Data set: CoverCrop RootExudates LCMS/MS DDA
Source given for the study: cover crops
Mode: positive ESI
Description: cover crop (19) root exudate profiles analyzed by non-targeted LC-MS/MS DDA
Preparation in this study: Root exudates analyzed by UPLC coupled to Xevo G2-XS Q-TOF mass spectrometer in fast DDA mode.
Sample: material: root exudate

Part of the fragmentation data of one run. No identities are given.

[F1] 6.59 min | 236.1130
93.0759  3
119.0859  3
132.0457  3
152.0712  4
165.0704  8
167.0773  4
206.0947  6
207.1089  5
208.1138  14
220.1158  7
221.1200  100
221.1301  28
222.1222  15
222.1325  9

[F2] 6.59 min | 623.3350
188.1062  19
196.1654  16
201.0781  16
287.0977  16
303.1467  16
390.1798  25
405.2876  16
408.6512  24
519.0953  18
553.1180  16
583.9587  18
600.2734  34
606.4929  17
623.3278  100

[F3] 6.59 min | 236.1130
122.9664  4
128.0703  3
136.0728  2
154.9832  3
164.0038  2
190.0764  3
206.0981  12
207.1030  6
208.1091  7
218.0946  3
220.1124  19
220.1248  5
221.1222  100
222.1273  20

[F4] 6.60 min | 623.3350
147.1191  37
289.0784  40
310.2669  100
312.2521  44
323.1053  66
402.2075  67
416.7157  39
437.1678  40
438.1509  75
444.2935  41
473.2706  41
519.8713  39
536.3172  47
578.0731  59

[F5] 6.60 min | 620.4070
184.0768  68
248.1394  48
304.1910  55
329.1512  100
344.1624  62
350.1185  100
392.1803  48
477.3004  62
500.2537  49
519.2773  49
532.8720  49
539.2424  78
554.7869  91
577.3173  52

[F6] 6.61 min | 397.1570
83.0565  39
97.0708  43
107.0557  26
112.1128  30
114.0919  100
227.1684  37
253.0870  31
260.8519  31
281.1493  39
282.0898  27
341.0779  35
352.2259  27
357.2049  28
366.1536  35

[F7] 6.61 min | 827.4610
381.2455  4
389.2599  2
447.0919  2
599.2065  2
627.5059  2
629.3063  2
632.8680  2
767.7032  5
776.2621  3
783.4121  3
789.3161  2
810.4100  2
811.4946  2
827.4605  100

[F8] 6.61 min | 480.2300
207.0613  88
213.2062  49
215.0678  36
236.1274  57
237.1367  47
247.1000  31
293.1247  47
294.1760  38
310.1345  31
313.1725  65
319.9112  43
376.1178  34
387.2528  100
437.2303  43

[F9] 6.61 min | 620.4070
175.1388  40
227.1238  42
232.1585  91
253.1337  40
265.1249  72
278.0509  39
287.1310  100
323.2049  42
455.4500  54
524.1795  45
540.1365  60
549.8038  75
590.2543  60
603.9634  51

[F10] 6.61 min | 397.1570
105.0754  40
114.0923  55
135.0909  51
149.0279  37
151.0823  37
151.1130  39
183.0399  43
202.0611  54
296.3157  100
297.2504  46
299.0974  44
314.2817  46
349.1753  45
397.1526  39

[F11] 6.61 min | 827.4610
410.1657  1
426.1465  6
445.1514  1
449.3203  2
529.9121  2
628.3076  1
656.8611  2
671.4219  2
741.4650  1
769.2856  1
770.8259  1
805.9484  1
823.0115  1
827.4587  100

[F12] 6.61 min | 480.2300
93.0786  100
131.0533  49
157.0586  52
195.1991  89
196.1805  46
207.0696  48
225.0671  64
236.1292  78
265.2052  46
279.2092  69
297.1415  41
421.1977  42
451.1616  44
459.6985  43

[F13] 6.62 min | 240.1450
102.0979  13
142.9149  11
182.1040  38
183.1126  19
184.1061  30
184.1149  33
199.1138  22
200.2012  100
200.2165  16
210.1302  65
211.1329  19
222.0593  25
224.1390  24
240.1454  16

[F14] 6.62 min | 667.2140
180.0889  35
209.1192  78
265.1071  39
406.1669  43
417.1451  75
457.0960  41
562.2629  44
583.2144  49
607.1963  100
610.2944  52
624.5334  53
637.2039  45
637.2297  74
649.2106  37

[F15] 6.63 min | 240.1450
77.0378  39
102.0932  33
114.0056  30
165.0717  29
182.0958  68
184.1102  90
184.1187  34
185.1261  29
200.1993  84
210.1305  100
211.1500  30
224.1402  47
225.1485  41
226.1575  75

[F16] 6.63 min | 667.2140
89.0571  58
121.0693  92
122.0686  63
133.0844  78
147.0824  68
415.1451  53
555.2703  55
577.1988  100
603.2825  57
607.1944  66
623.8787  94
637.2242  65
649.3804  68
649.8402  63

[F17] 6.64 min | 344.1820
95.0877  4
196.8654  4
207.1063  6
221.0926  3
257.1099  3
283.1671  4
303.1694  100
303.2054  12
304.1158  4
304.1683  6
304.2000  3
326.2473  3
328.1794  11
329.1825  4

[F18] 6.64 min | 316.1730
105.0735  19
117.0690  14
123.1181  14
127.0521  19
161.0840  16
188.0867  20
217.1122  14
222.1505  14
234.1883  14
235.0646  19
271.2170  19
298.2552  100
299.2540  44
316.1741  21

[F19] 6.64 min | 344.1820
221.0863  2
303.1685  100
304.1727  13
304.1879  4
328.1869  3

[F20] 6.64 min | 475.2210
141.0838  21
168.0709  100
207.0528  23
251.0780  18
269.0374  50
270.0403  21
288.1803  33
304.7708  26
318.1589  27
375.2019  27
375.2813  25
396.2639  29
404.2532  20
428.1357  27

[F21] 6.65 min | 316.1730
119.0195  17
157.1033  22
162.0526  21
163.1493  14
167.0539  13
190.0956  20
228.1682  16
229.0493  21
235.1009  15
235.1722  21
242.1539  16
298.2489  100
298.2620  74
299.2615  71

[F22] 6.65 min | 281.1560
83.0871  81
89.0354  100
93.0741  5
99.0205  6
128.1142  4
134.0970  5
140.1083  5
154.1203  4
171.1140  8
182.1154  5
190.1581  5
194.1024  4
197.0892  4
264.1819  13

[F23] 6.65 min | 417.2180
67.0579  43
131.0470  43
131.1277  72
153.0690  51
176.9658  39
228.1928  45
232.0366  100
234.1187  45
237.0582  70
294.1601  64
299.1726  44
334.8487  54
363.3257  57
404.4812  46

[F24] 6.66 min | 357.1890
91.0601  24
100.1155  29
114.0913  28
171.0855  31
185.0459  85
187.0853  35
196.0739  33
230.0867  35
275.1718  42
276.0956  24
293.1448  44
304.0841  27
318.1166  26
328.1950  100

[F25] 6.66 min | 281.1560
55.0534  4
83.0860  55
89.0348  100
89.0411  29
112.1143  3
117.0313  4
121.1059  3
171.1118  6
190.1639  4
211.1385  3
239.1766  3
251.1816  3
253.1200  2
264.1760  4

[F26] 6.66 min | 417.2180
114.0896  40
139.0382  37
161.0200  34
169.0468  37
197.1022  78
203.1772  37
211.1904  100
247.0891  39
253.2088  43
300.1905  50
357.2205  42
357.2370  56
382.2318  72
400.2295  44

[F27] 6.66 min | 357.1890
142.1681  77
143.0663  43
152.1054  54
224.0600  50
251.0985  74
259.0895  33
259.1723  38
271.0638  34
322.1920  45
328.1965  100
329.1946  48
339.1422  41
341.1967  32
357.1905  39

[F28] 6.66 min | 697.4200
133.0832  48
241.1633  35
303.1770  100
371.1096  50
393.1501  56
414.2088  55
417.1950  50
535.6650  36
565.0098  47
575.0778  33
627.2896  41
662.4000  42
689.3610  36
690.5105  35

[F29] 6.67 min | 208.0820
65.9396  4
84.9606  100
152.0636  4
165.0723  7
165.0799  3
166.0772  3
180.0815  3
191.0721  7
191.0892  6
192.0780  3
192.0894  3
193.0895  39
194.0947  8
206.0964  4

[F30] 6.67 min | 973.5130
129.0516  8
305.0918  8
339.0950  9
380.3229  7
453.3369  100
454.3409  15
471.3433  29
472.3449  9
489.3528  9
593.3400  7
611.3561  19
630.3790  10
903.4608  10
957.3845  9
